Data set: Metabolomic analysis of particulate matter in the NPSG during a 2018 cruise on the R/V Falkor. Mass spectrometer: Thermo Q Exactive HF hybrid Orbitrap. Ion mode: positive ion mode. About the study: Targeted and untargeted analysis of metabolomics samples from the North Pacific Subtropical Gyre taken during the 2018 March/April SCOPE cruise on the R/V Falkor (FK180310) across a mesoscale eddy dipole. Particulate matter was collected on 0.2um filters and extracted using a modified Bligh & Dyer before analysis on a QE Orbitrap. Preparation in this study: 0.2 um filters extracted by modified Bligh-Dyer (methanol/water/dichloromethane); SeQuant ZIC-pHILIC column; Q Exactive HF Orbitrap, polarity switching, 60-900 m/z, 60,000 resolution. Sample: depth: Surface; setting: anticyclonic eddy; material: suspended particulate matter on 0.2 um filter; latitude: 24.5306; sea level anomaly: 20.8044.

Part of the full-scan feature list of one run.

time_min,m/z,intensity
11.59,178.083,4.9e4
11.59,285.133,4.7e4
11.61,320.207,1.8e5
11.61,223.057,6.5e4
11.61,272.149,6.0e4
11.61,225.123,5.5e4
11.61,161.014,5.5e4
11.61,143.070,5.2e4
11.61,153.127,5.1e4
11.61,149.133,4.9e4
11.61,140.107,4.9e4
11.61,223.096,4.9e4
11.61,218.103,4.4e4
11.61,191.107,4.4e4
11.61,278.212,4.4e4
11.62,165.064,1.5e5
11.62,179.143,5.0e4
11.62,142.123,4.7e4
11.62,294.155,4.4e4
11.64,101.985,7.8e4
11.64,185.154,5.1e4
11.65,124.004,2.7e5
11.65,123.007,2.3e5
11.65,89.071,2.0e5
11.65,272.970,2.0e5
11.65,96.958,1.7e5
11.65,85.077,9.2e4
11.65,105.043,8.4e4
11.65,87.056,8.0e4
11.65,98.097,6.8e4
11.65,95.546,5.7e4
11.65,222.024,5.4e4
11.67,137.984,3.3e5
11.67,223.987,1.2e5
11.67,297.170,5.5e4
11.67,160.097,5.4e4
11.67,112.051,5.2e4
11.67,378.249,4.9e4
11.68,94.546,3.7e5
11.68,290.160,2.1e5
11.68,228.159,6.5e4
11.68,224.128,6.3e4
11.68,338.217,5.4e4
11.68,337.205,4.8e4
11.68,354.939,4.7e4
11.68,327.180,4.5e4
11.68,348.238,4.4e4
11.68,207.102,4.4e4
11.68,272.186,4.3e4
11.70,109.065,3.4e5
11.70,121.101,3.1e5
11.70,376.233,1.3e5
11.70,301.165,8.4e4
11.70,133.101,7.1e4
11.70,173.031,6.8e4
11.70,154.005,6.2e4
11.70,207.138,4.9e4
11.70,167.143,4.3e4
11.70,290.269,4.2e4
11.71,73.065,8.5e4
11.71,183.138,6.9e4
11.71,438.998,5.5e4
11.71,119.069,4.8e4
11.71,130.050,4.7e4
11.71,186.028,4.5e4
11.73,95.050,8.7e4
11.73,408.259,5.2e4
11.74,143.055,7.0e4
11.76,422.238,5.5e4
11.76,414.981,5.2e4
11.76,289.164,4.6e4
11.76,251.164,4.3e4
11.77,418.243,5.8e4
11.77,216.123,4.4e4
11.79,151.075,8.5e4
11.79,223.096,4.6e4
11.79,360.201,4.6e4
11.79,300.181,4.6e4
11.80,346.186,4.8e4
11.80,285.030,4.4e4
11.80,273.170,4.3e4
11.82,151.148,5.4e4
11.82,222.149,5.2e4
11.83,154.123,6.2e4
11.83,161.014,4.3e4
11.83,243.159,4.3e4
11.83,143.107,4.2e4
11.85,272.970,2.2e5
11.85,219.989,2.0e5
11.85,103.087,8.1e4
11.85,135.117,7.5e4
11.85,113.071,7.0e4
11.85,115.557,5.5e4
11.85,139.087,4.5e4
11.85,226.144,4.3e4
11.86,160.012,5.2e4
11.86,226.107,5.0e4
11.86,221.117,4.3e4
11.91,83.050,5.4e4
11.94,95.049,7.5e4
11.94,450.270,4.4e4
11.94,141.139,4.2e4
11.94,300.180,4.2e4
11.96,152.047,5.9e4
11.96,244.191,5.5e4
11.96,231.123,4.9e4
11.97,272.186,4.5e4
11.99,94.546,3.4e5
11.99,390.212,4.8e4
12.00,336.202,2.6e5
12.00,278.160,2.2e5
12.00,95.049,8.7e4
12.00,420.259,7.5e4
12.00,112.084,5.8e4
12.00,280.176,5.8e4
12.00,183.078,5.2e4
12.00,335.189,5.1e4
12.00,275.149,5.1e4
12.00,178.083,4.8e4
12.00,226.107,4.2e4
12.02,115.076,3.2e5
12.02,125.096,2.2e5
12.02,170.118,1.9e5
12.02,181.122,1.7e5
12.02,222.057,1.5e5
12.02,229.143,1.2e5
12.02,186.112,9.7e4
12.02,152.036,8.8e4
12.02,316.175,7.2e4
12.02,225.148,5.8e4
12.02,175.112,5.6e4
12.02,106.066,4.7e4
12.02,268.154,4.5e4
12.02,153.127,4.4e4
12.03,149.023,2.1e5
12.03,141.091,2.0e5
12.03,127.076,1.7e5
12.03,269.138,9.6e4
12.03,302.196,8.3e4
12.03,172.133,7.7e4
12.03,391.284,7.0e4
12.03,251.985,6.8e4
12.03,436.254,6.7e4
12.03,137.060,6.2e4
12.03,149.060,5.5e4
12.03,330.191,5.0e4
12.03,378.249,4.9e4
12.05,138.027,1.9e5
12.05,123.117,1.8e5
12.05,188.128,1.4e5
12.05,308.170,1.1e5
12.05,271.154,9.9e4
12.05,283.154,8.9e4
12.05,253.180,5.8e4
12.06,128.071,6.1e4
12.06,98.069,5.9e4
12.08,191.107,6.2e4
12.08,396.037,4.9e4
12.08,216.123,4.9e4
12.08,438.998,4.7e4
12.09,153.091,2.6e5
12.11,102.022,1.3e5
12.11,152.082,5.3e4
12.11,90.055,4.9e4
12.12,63.064,1.7e5
12.12,352.196,7.3e4
12.12,116.118,5.7e4
12.12,332.170,5.2e4
12.12,179.143,5.0e4
12.14,101.060,1.9e5
12.14,306.191,1.6e5
12.14,364.233,1.3e5
12.14,316.212,8.0e4
12.14,382.244,7.7e4
12.14,352.233,7.3e4
12.14,273.133,6.8e4
12.14,360.202,6.7e4
12.14,246.134,5.7e4
12.14,226.107,5.2e4
12.14,266.160,5.0e4
12.14,222.149,4.8e4
12.14,224.055,4.5e4
12.14,450.270,4.2e4
12.15,346.222,9.3e4
12.15,143.067,8.1e4
12.15,297.049,5.8e4
12.15,207.102,4.9e4
12.17,141.014,5.1e4
12.17,95.546,4.9e4
12.17,287.149,4.7e4
12.17,177.055,4.5e4
12.18,139.075,3.5e5
12.18,237.987,2.3e5
12.18,167.107,1.9e5
12.18,192.062,1.7e5
12.18,239.985,1.1e5
12.18,215.164,9.5e4
12.18,223.021,6.2e4
12.18,348.238,5.7e4
12.18,354.940,5.4e4
